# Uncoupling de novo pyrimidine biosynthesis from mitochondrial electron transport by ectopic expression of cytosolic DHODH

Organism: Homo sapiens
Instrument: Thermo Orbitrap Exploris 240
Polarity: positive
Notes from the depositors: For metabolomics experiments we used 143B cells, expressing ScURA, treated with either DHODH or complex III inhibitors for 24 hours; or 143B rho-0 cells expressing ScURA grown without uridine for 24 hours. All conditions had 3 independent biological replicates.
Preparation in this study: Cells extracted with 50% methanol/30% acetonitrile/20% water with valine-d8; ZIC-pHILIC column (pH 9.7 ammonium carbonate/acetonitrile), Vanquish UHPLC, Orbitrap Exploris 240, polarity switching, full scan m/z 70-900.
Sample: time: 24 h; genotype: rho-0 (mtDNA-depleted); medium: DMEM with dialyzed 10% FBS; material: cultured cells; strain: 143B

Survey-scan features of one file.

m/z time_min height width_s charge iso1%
292.036 6.02 2.8e5 17 - -
195.088 6.02 2.5e5 21 - -
235.080 6.02 2.3e5 184 - -
91.095 6.02 1.0e5 16 - -
82.945 6.02 9.0e4 22 - -
212.086 6.02 8.1e4 8 - -
306.081 6.02 6.6e4 7 - -
330.073 6.02 5.7e4 20 - -
357.980 6.02 5.6e4 7 - -
223.180 6.02 5.2e4 21 - -
130.159 6.04 3.5e5 24 - -
212.088 6.04 1.9e5 9 - -
351.991 6.04 7.7e4 17 - -
432.023 6.04 6.4e4 13 - -
503.123 6.04 5.4e4 6 - -
116.068 6.05 5.9e5 5 - -
80.948 6.05 2.0e5 27 - -
349.994 6.05 1.3e5 7 - -
213.101 6.05 8.5e4 14 - -
277.089 6.05 6.9e4 7 - -
217.993 6.05 5.8e4 16 - -
173.092 6.05 5.6e4 7 - -
227.114 6.05 5.2e4 7 - -
177.043 6.07 4.4e5 6 - -
354.036 6.07 1.3e5 22 - -
343.006 6.07 8.0e4 32 - -
400.115 6.07 6.6e4 8 - -
722.017 6.07 5.5e4 17 - -
663.454 6.07 5.3e4 19 - -
183.160 6.07 5.1e4 11 - -
136.076 6.08 2.5e5 4 - -
575.130 6.08 1.2e5 10 - -
120.066 6.08 8.1e4 21 - -
164.930 6.08 6.9e4 14 - -
410.041 6.08 6.9e4 15 - -
147.076 6.08 6.6e4 29 - -
378.133 6.10 3.1e5 7 1 17
284.099 6.10 2.0e5 10 - -
142.948 6.10 1.0e5 18 - -
157.988 6.10 5.3e4 19 - -
262.144 6.11 6.0e4 26 - -
189.123 6.13 2.5e5 14 1 17
220.935 6.13 1.2e5 27 - -
345.003 6.13 8.3e4 15 - -
105.074 6.14 1.2e5 36 - -
264.253 6.14 5.7e4 171 - -
177.043 6.16 8.5e5 6 - -
162.112 6.16 5.2e5 5 - -
245.186 6.16 1.2e5 17 - -
327.192 6.16 7.7e4 8 - -
871.078 6.16 5.0e4 5 - -
220.118 6.18 2.0e5 7 - -
387.180 6.18 1.5e5 7 - -
240.143 6.18 1.4e5 27 - -
286.001 6.18 5.1e4 9 - -
304.300 6.18 5.0e4 15 - -
122.081 6.19 7.6e5 4 - -
198.953 6.19 1.6e5 35 - -
364.117 6.21 2.6e5 7 1 23
212.089 6.21 2.4e5 22 - -
182.075 6.21 2.4e5 7 - -
199.071 6.21 6.6e4 10 - -
224.149 6.21 5.1e4 56 - -
182.074 6.22 1.2e5 14 - -
225.168 6.22 5.9e4 27 - -
363.155 6.22 5.5e4 13 - -
487.060 6.22 5.3e4 11 - -
195.123 6.24 5.7e5 14 - -
204.063 6.24 2.1e5 17 - -
284.004 6.24 1.2e5 16 - -
152.100 6.24 5.4e4 18 - -
158.081 6.24 5.3e4 35 - -
226.045 6.25 6.0e5 16 1 12
182.086 6.25 2.7e5 17 - -
223.108 6.25 8.1e4 14 - -
212.105 6.25 6.1e4 12 - -
437.133 6.25 5.7e4 9 - -
123.044 6.27 7.2e5 16 1 9
181.038 6.27 4.7e5 10 - -
119.049 6.27 4.1e5 15 1 10
182.076 6.27 3.8e5 15 - -
212.089 6.27 3.0e5 22 - -
429.101 6.27 1.1e5 12 - -
182.072 6.27 7.8e4 10 - -
346.004 6.27 6.0e4 15 - -
341.962 6.27 5.3e4 20 - -
79.230 6.28 2.1e5 9 - -
786.165 6.28 1.2e5 10 - -
235.202 6.28 6.4e4 25 - -
91.054 6.28 6.3e4 20 - -
215.094 6.30 1.4e5 30 - -
224.059 6.30 1.1e5 19 - -
118.123 6.30 7.4e4 14 - -
95.049 6.30 6.5e4 15 - -
107.049 6.30 6.1e4 14 - -
203.053 6.30 5.6e4 10 - -
147.044 6.31 7.2e5 10 1 12
195.123 6.31 5.9e5 7 - -
79.452 6.31 1.9e5 9 - -
343.234 6.31 1.1e5 13 - -
